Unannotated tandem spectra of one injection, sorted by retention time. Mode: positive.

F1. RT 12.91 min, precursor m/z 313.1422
91.0925:28 135.0714:13 149.0254:30 191.1657:35 205.0634:100 239.0210:16 253.2517:4 257.1780:3 284.3336:8 285.3324:6 295.2031:13

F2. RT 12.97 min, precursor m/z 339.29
151.1663:8 197.1767:3 217.1335:19 269.1401:4 275.2917:4 283.1465:30 285.2647:3 293.2407:8 303.2957:13 321.3063:100

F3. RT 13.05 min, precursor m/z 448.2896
290.2157:3 342.1452:3 385.3146:3 390.2171:100 393.0384:5 403.1047:8 430.3307:10 431.2636:8 439.7755:16 440.4595:4

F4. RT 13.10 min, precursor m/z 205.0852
135.0800:22 149.0456:100 163.1402:8 177.1943:4 187.1485:7

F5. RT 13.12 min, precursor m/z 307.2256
123.1288:5 151.1260:4 223.2036:5 231.0904:6 247.1880:20 249.2589:5 251.2646:5 261.2372:5 271.2461:17 273.3399:5 275.2294:7 289.2226:100 290.1927:17 307.2248:35

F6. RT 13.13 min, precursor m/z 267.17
98.9933:8 155.0215:20 209.2224:4 211.1019:100 231.1589:4 249.2050:11

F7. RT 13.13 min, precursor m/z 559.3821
93.0696:7 119.0487:3 121.0645:68 133.0856:66 135.0800:4 147.0802:32 149.0959:11 163.1113:5 165.0907:40 177.1116:8 177.1271:7 209.1176:7 233.1895:100 277.2156:60

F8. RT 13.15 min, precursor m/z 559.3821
133.0698:12 177.1358:15 235.0989:11 255.1300:9 265.0748:9 277.1808:57 321.1695:25 359.2059:8 447.2217:100 471.2732:31 514.2731:16 515.3347:16 516.3195:17 541.2957:11

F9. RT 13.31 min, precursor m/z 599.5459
140.1230:5 348.3097:5 460.3925:55 486.4429:10 487.4303:100 488.4123:4

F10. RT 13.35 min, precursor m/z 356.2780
227.1216:100 311.2789:3 320.3151:4 339.2491:72

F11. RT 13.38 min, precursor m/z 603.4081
121.0643:52 131.0699:6 133.0855:94 135.0799:4 147.0801:30 149.0956:11 163.1112:6 165.0906:41 177.1117:16 191.1062:5 209.1165:10 233.1893:96 259.2051:7 277.2154:100

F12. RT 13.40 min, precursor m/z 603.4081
133.0537:17 177.0940:20 221.1460:9 265.1407:13 277.2547:49 279.1387:13 299.1826:12 309.1711:15 321.2796:57 491.2943:100 515.3743:46 558.3623:14 559.4476:32 585.3967:11

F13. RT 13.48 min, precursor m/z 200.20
71.0357:7 74.0481:7 85.0877:10 86.0906:8 110.1351:9 116.1533:24 140.1052:32 144.1649:16 147.0818:13 157.1735:9 158.8184:25 165.1223:21 168.0971:7 183.1411:100

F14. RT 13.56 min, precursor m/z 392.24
207.1130:3 289.1782:4 290.1814:10 306.1800:17 307.1835:48 308.1913:100 374.2422:42 392.2445:97

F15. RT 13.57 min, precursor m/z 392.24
289.2570:5 290.2108:13 306.3098:6 307.2415:21 308.2212:62 309.1833:7 364.3491:4 374.3062:100 375.2387:4

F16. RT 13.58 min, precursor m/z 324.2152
247.2325:8 264.3062:4 266.2080:5 271.3197:4 279.1198:100 288.2147:6 289.2114:9 306.3202:44 307.2570:69

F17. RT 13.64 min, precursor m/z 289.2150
109.1008:3 135.0801:4 145.1010:2 149.0958:3 151.0750:3 167.1426:18 215.1424:3 217.1584:3 229.1943:6 233.1531:3 243.2101:6 253.1946:7 271.2050:33 289.2153:100

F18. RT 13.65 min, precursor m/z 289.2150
85.1089:4 167.1629:16 215.1630:3 229.1906:9 233.1791:4 243.2356:9 253.2136:12 261.2049:3 271.2467:100

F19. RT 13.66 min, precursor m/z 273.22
123.1125:5 159.1481:5 163.1237:6 167.1960:6 173.1844:5 189.2115:3 199.1572:9 213.2337:4 215.2251:5 217.1829:100 229.2757:5 231.1368:8 245.2405:10 255.2154:83

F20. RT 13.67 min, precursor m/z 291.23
149.1133:4 151.0964:14 169.1767:3 199.2305:3 231.1994:3 235.2531:3 245.2117:10 255.2170:23 273.2220:100

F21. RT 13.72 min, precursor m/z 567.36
202.1753:3 301.1714:3 324.2173:3 385.3180:3 445.2732:3 485.3333:100 486.3388:11 511.3989:6 537.8436:4 550.4787:6

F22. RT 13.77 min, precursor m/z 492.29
379.3483:72 380.3213:53 391.2682:11 392.8041:12 405.3841:33 429.4089:11 433.3033:10 447.2227:63 457.3487:9 474.5153:70 475.3969:100 483.7902:47

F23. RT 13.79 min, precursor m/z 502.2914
361.3301:58 373.1879:25 484.4234:27 485.3860:100 493.8787:17

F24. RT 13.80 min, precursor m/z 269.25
109.1111:29 123.0771:29 127.1197:37 137.1003:22 149.1355:9 185.2125:18 209.1845:10 212.1422:15 213.1198:67 225.2011:15 227.1466:58 233.2264:100 241.2437:11 251.1761:99

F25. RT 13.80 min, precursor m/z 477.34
102.1272:100 123.0797:6 123.1153:4 140.1435:3 149.0600:4 364.2557:14 365.2609:5 432.3214:9 459.3355:4

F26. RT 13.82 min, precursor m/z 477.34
365.3031:3 377.7334:6 390.2157:100 419.3491:5 432.3051:4 459.2848:22 460.3543:9

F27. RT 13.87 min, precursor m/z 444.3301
121.0644:36 133.0856:55 147.0802:7 165.0906:53 177.1117:10 209.1166:25 227.1272:8 233.1892:18 271.1531:7 277.2156:33 315.1793:100 321.2419:3 427.3041:11

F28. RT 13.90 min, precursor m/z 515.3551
133.0624:8 177.0895:8 209.1025:4 221.1197:4 277.2410:16 279.1419:5 303.2212:4 315.1914:5 321.2174:32 359.2117:3 403.2399:100 427.2935:9 470.3046:5 471.3499:6

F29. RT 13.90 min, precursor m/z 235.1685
95.0851:6 123.0438:5 133.0646:5 135.0802:7 137.0595:7 147.0803:11 151.0751:30 161.0959:9 165.0908:39 175.1115:6 179.1064:15 193.1220:5 217.1585:12 235.1689:100

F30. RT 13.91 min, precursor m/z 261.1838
135.0803:2 139.1114:1 149.0595:5 149.0960:2 177.0907:12 187.1115:2 191.1064:8 201.1271:3 205.1223:2 217.1586:2 233.1514:2 243.1739:6 243.2106:2 261.1844:100

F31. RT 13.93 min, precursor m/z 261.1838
107.0784:15 135.1794:11 149.1192:13 159.0914:5 163.1219:5 173.1485:6 177.2066:18 187.1694:9 191.0920:100 201.1676:9 203.1558:6 205.1830:13 217.2682:6 243.2079:92

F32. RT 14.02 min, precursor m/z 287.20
149.1670:6 201.0987:4 203.1955:6 213.1668:5 217.2216:6 227.1486:11 229.2627:7 231.1592:19 241.1705:13 243.2999:6 245.1770:10 251.2847:4 259.1682:14 269.1995:100

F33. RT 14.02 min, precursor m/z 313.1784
107.0487:7 135.0801:19 149.0594:14 163.0750:12 163.1114:50 191.1062:100 270.2785:5 284.2942:18 285.2975:8

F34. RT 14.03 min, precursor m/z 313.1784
135.1024:4 191.1210:100 253.2674:3 284.3322:7 285.3257:6 295.2201:11

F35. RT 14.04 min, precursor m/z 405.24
169.1332:8 170.1410:45 291.1935:12 303.1807:100 321.1911:8 375.2505:55

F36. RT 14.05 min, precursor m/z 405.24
169.1456:4 170.1366:18 303.1842:100 375.2340:83 387.2876:6

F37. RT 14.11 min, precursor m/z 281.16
123.1185:8 137.1320:5 149.0521:13 150.0311:12 151.0962:15 165.1263:6 205.0988:27 206.1185:46 207.0842:95 223.2531:18 225.1658:6 235.2652:10 245.2358:31 263.2449:100

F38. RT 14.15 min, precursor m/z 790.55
133.0855:12 177.1115:3 227.1999:100 605.5482:14

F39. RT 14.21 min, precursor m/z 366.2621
149.1279:3 245.2156:3 297.0814:12 308.3341:9 309.1655:3 321.3565:5 330.3079:8 331.2313:13 338.3694:4 348.3115:100 349.2879:53

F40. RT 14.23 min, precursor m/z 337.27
123.1338:5 151.1662:6 177.1686:8 191.1929:9 195.1624:5 209.1778:8 251.2301:7 263.2568:6 277.2515:5 281.1591:12 283.2259:6 301.2321:27 319.2545:100 337.2719:26

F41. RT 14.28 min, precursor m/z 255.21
123.0994:4 171.1765:4 173.1905:5 185.2210:5 195.0996:100 199.1160:53 209.0818:3 213.2186:9 219.1884:12 227.1819:6 237.1823:50

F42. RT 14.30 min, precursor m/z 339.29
151.1161:7 217.1149:17 269.2402:4 275.2668:5 283.1440:23 285.2968:3 293.2633:6 303.2439:11 321.2939:100

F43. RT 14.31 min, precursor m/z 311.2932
95.1010:22 109.1042:37 123.1429:28 127.1092:14 137.1182:20 151.1330:72 165.1487:36 179.1705:17 191.1861:25 205.2247:13 233.2173:20 255.1344:88 275.2770:65 293.2381:100

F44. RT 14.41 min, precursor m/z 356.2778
227.1693:100 268.1968:16 288.1453:4 300.1864:4 320.2946:7 338.3231:18 339.2460:71

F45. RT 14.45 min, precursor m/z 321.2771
109.1245:7 149.1924:9 163.1894:6 181.2224:5 219.2680:7 233.2561:8 235.1960:6 237.2081:7 263.2341:9 265.2318:9 275.2588:8 285.2375:12 303.2775:100 304.2924:6

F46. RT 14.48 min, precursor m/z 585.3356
159.0620:3 216.1035:59 298.1622:8 331.1527:4 371.2153:100 453.2851:5 538.3376:10

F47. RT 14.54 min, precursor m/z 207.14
57.0799:13 121.0943:4 135.1482:11 147.1883:6 161.1484:15 163.2028:32 165.1953:16 175.0886:4 179.2188:17 189.2261:100

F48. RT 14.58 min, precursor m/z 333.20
135.0674:10 149.1226:43 183.1745:20 189.0739:25 193.1861:16 203.2131:10 211.2118:23 255.2166:18 259.2729:17 263.1583:9 287.2010:19 297.3323:11 305.1774:14 315.2360:100

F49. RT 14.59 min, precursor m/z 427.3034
93.0693:4 121.0644:100 133.0856:87 147.0801:18 149.0955:4 165.0907:96 177.1117:13 209.1167:30 227.1270:7 233.1893:44 271.1532:7 277.2155:50 315.1793:50

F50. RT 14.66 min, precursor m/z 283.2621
99.0739:6 109.1358:7 123.1249:20 137.1125:11 141.1060:9 163.1706:7 165.2061:6 177.1966:8 191.1794:6 223.2625:6 227.1427:10 241.1047:11 247.2438:44 265.2221:100

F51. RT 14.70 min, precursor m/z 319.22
135.0682:6 137.1480:25 149.0512:17 151.1493:5 165.1089:7 179.1330:15 191.1052:5 197.1547:71 207.0278:11 217.1422:7 261.1832:7 263.1020:51 273.2014:9 301.2122:100

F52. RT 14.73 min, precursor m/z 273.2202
123.1236:5 147.1872:9 149.1852:7 159.1148:4 163.1305:13 167.1269:30 173.1195:7 191.1945:4 199.1487:10 213.1568:4 217.1688:100 229.2326:4 245.2344:13 255.2292:88

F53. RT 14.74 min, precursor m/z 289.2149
149.0928:3 165.0987:6 167.1920:4 205.1574:5 215.1073:6 217.1130:5 229.1776:10 233.1021:7 243.2011:16 247.1662:4 253.1666:9 261.1843:6 271.1816:100 289.2145:12

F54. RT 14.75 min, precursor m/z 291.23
147.1426:3 151.0787:10 245.2415:18 255.2024:25 273.1692:100

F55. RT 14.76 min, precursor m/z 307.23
109.1150:7 149.1361:7 151.1185:7 165.1050:7 247.2422:69 249.2074:10 251.2260:9 261.2504:8 271.2203:21 272.2350:7 273.2552:14 275.2180:12 289.2305:100 290.2498:38

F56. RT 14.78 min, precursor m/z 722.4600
191.0712:3 235.1140:15 277.1826:16 279.1394:6 321.1918:10 593.3490:10 704.8922:9 705.5253:100

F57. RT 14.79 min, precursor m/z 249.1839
109.1008:13 135.0801:30 147.0801:9 149.0594:6 149.0958:16 151.0750:29 161.0958:8 163.1114:5 165.0907:17 175.1113:25 179.1063:18 193.1219:7 231.1738:11 249.1844:100

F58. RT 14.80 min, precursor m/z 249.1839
109.0942:14 123.1254:11 135.0780:24 149.1255:15 151.0968:18 163.1564:11 165.1449:23 175.1231:26 179.1372:29 189.2223:6 193.1691:18 203.2003:7 207.2510:6 231.1598:100

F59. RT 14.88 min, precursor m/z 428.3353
271.1751:20 272.1642:27 383.3061:15 384.2849:100 411.2851:6

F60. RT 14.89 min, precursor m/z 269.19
109.1031:12 123.1274:12 127.0859:9 137.1160:12 149.1097:9 163.1299:7 185.1473:24 209.1944:9 213.1342:34 225.1913:8 227.1334:65 233.2248:61 241.2057:9 251.1742:100

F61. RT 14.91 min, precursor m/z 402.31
339.1913:4 384.2763:16 385.2762:100

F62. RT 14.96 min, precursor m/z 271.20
89.0804:18 133.1357:19 147.1016:10 165.0986:66 177.1149:26 183.1724:12 209.0892:28 213.1355:15 215.1138:59 227.1823:16 229.1594:16 243.2076:40 253.1972:100 256.2943:11

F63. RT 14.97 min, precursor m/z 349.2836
109.1144:11 123.1637:13 125.1538:6 137.1352:8 149.1428:8 151.1144:9 163.1702:6 191.1898:10 289.1867:6 291.2213:6 293.2314:7 303.3292:8 331.3194:100 332.3483:6

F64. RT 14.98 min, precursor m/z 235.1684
95.0849:3 123.0435:1 135.0800:4 137.0593:2 147.0800:4 149.0957:2 151.0749:15 161.0957:4 165.0906:20 175.1113:3 179.1062:8 193.1217:2 217.1582:8 235.1686:100

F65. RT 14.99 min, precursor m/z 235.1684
83.1072:10 97.1277:23 123.0705:10 135.1544:10 137.0912:14 151.1280:48 161.1328:15 165.1092:66 175.2197:11 177.1638:10 179.1313:54 193.1325:18 207.1555:13 217.1744:100

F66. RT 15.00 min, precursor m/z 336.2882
147.0840:25 212.2510:3 221.2421:3 226.1884:3 240.2328:5 245.2947:3 255.2287:14 273.2158:100 280.1940:4 291.2339:93 301.3297:29 318.2582:21 319.2737:83

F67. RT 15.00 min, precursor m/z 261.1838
135.0803:5 139.1116:3 149.0595:10 149.0958:3 173.0958:4 177.0907:25 187.1115:5 191.1063:9 201.1272:5 205.1221:4 233.1510:6 243.1740:8 243.2101:3 261.1844:100

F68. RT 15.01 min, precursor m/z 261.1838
107.0800:12 135.0840:8 139.0776:5 149.0711:13 173.2210:7 177.1031:26 187.2220:6 189.1656:5 191.1589:26 201.1958:5 203.1469:11 205.1327:16 233.1475:5 243.1962:100

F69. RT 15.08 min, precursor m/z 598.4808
227.2025:33 273.2020:44 291.1898:67 308.3070:15 460.4728:70 486.5293:15 487.4513:100 532.3383:33 535.4622:19 542.1744:17 553.3974:27 580.4197:23 581.3898:55 589.5614:75

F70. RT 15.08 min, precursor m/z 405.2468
170.1410:8 219.1236:3 291.1935:21 303.1807:100 321.1913:10 375.2505:61

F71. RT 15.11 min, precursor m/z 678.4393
191.0777:3 235.0939:13 277.1886:16 279.0922:6 321.2178:9 323.2330:4 549.3154:13 660.5522:5 661.4886:100

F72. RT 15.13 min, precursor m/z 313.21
149.0606:28 183.1080:18 184.0956:19 191.1567:11 195.1537:11 239.2994:10 253.2355:33 257.1635:34 271.2848:10 277.2803:16 281.2092:11 284.3224:68 285.3173:100 295.2535:65

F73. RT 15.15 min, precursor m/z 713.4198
159.0570:5 216.1272:100 298.1931:61 416.2574:16 459.3218:4 499.3291:97 500.3184:5 525.3807:3 538.3793:8 581.4149:52 582.5051:3 613.3119:4

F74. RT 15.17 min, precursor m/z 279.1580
149.0294:19 205.0478:100 243.2077:4 261.2764:14

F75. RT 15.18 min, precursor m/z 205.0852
95.0888:10 107.1377:9 121.0558:18 135.0604:89 147.1352:8 149.0527:100 177.1791:12 187.1997:29

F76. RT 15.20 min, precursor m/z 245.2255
95.1002:21 109.1379:21 121.0755:27 123.1107:17 135.0851:59 147.1359:12 149.1212:53 161.1271:47 163.1413:45 175.1586:53 189.1454:100 203.2183:27 217.2165:14 227.1490:18

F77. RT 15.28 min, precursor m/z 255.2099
119.1468:5 123.0808:4 133.0656:5 145.0945:24 147.0951:6 159.1477:14 171.1387:15 173.1695:10 185.1916:18 195.1383:12 199.1717:100 213.1345:19 227.1803:12 237.1908:19

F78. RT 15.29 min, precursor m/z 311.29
95.1165:25 109.1253:47 123.0993:35 127.1039:16 137.1287:26 151.1305:100 165.1865:43 179.1827:23 191.1707:29 205.1881:15 233.2217:21 255.2089:14 275.2750:90 293.2531:88

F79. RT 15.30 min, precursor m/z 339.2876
151.1350:8 217.0952:50 275.2883:5 283.1360:20 285.2523:4 293.2299:7 303.2535:11 321.2732:100

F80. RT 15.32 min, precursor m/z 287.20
149.1830:7 163.1307:7 203.1531:7 213.1880:6 217.2256:12 227.1344:14 229.1955:10 231.1337:25 241.2147:18 243.2193:7 245.2062:20 251.2686:7 259.2749:21 269.2305:100

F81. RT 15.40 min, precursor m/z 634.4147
235.1109:13 277.2115:15 279.1672:6 321.2211:8 505.2529:18 616.7905:7 617.4551:100

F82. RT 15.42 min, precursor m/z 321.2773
109.1042:8 123.0606:9 137.1419:8 149.1178:10 151.1380:10 163.2110:8 209.1448:12 233.1196:16 235.1538:9 261.2709:10 263.2087:8 265.2016:7 285.2621:18 303.2694:100

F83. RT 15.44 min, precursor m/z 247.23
89.0668:19 107.0872:100 135.0534:3 149.1087:6 163.1782:4 191.1538:11 205.2469:3 219.2190:3 229.2027:17

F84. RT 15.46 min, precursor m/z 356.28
227.1661:50 268.2583:100 269.2315:10 282.3172:9 288.2344:6 298.3443:6 300.3388:10 301.2094:9 311.3639:22 320.3759:47 321.3470:11 338.3438:60 339.2621:93 341.4120:11

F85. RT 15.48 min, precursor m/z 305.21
91.0534:6 99.0436:6 109.1007:6 113.0593:4 123.1164:21 127.0750:9 149.0594:12 165.1267:8 183.1375:23 212.2368:13 245.1893:4 287.1998:20 287.2370:4 305.2099:100

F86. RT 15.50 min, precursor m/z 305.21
123.1431:19 127.0621:9 149.1460:9 165.1472:14 183.1486:64 217.1705:6 245.1204:12 247.1771:6 249.2369:7 259.2979:8 269.2290:10 271.2307:6 277.2373:6 287.2065:100

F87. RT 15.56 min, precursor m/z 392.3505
102.0908:4 116.1066:3 207.1126:5 262.1770:48 273.1473:6 276.1929:6 308.1960:100 374.2426:35 374.3016:5

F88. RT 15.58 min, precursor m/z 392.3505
250.1810:4 262.2115:12 280.1274:5 308.2689:11 347.3746:5 374.2906:100 375.2462:16

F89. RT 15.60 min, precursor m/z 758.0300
227.2608:34 255.2917:22 340.1333:100 503.0928:27 645.5353:29 646.5400:51 657.8703:62 658.7833:31 668.5327:21 699.4310:51 723.5865:31 740.5908:91 741.4993:65 748.9553:26

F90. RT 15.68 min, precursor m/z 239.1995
95.0850:16 109.1008:28 113.0592:32 123.0801:14 123.1165:31 137.0958:15 137.1322:24 151.1114:15 155.1065:15 165.1270:12 183.1376:15 193.1946:34 221.1896:40 239.1991:100

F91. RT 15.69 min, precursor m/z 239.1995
109.1212:7 123.1102:9 127.1609:4 141.0583:4 151.1766:4 155.1192:10 163.1549:4 165.1924:22 169.0839:7 181.1505:3 183.1593:10 193.2279:64 203.1844:14 221.2109:100

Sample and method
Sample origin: Homo sapiens
Acquired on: LTQ Orbitrap Velos
Preparation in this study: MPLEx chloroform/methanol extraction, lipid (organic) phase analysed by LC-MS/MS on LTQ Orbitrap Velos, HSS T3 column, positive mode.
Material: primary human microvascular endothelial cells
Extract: MPLEx chloroform phase (lipids)
Treatment: mock infection
Method: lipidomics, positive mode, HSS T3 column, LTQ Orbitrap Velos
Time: 36 h
Study: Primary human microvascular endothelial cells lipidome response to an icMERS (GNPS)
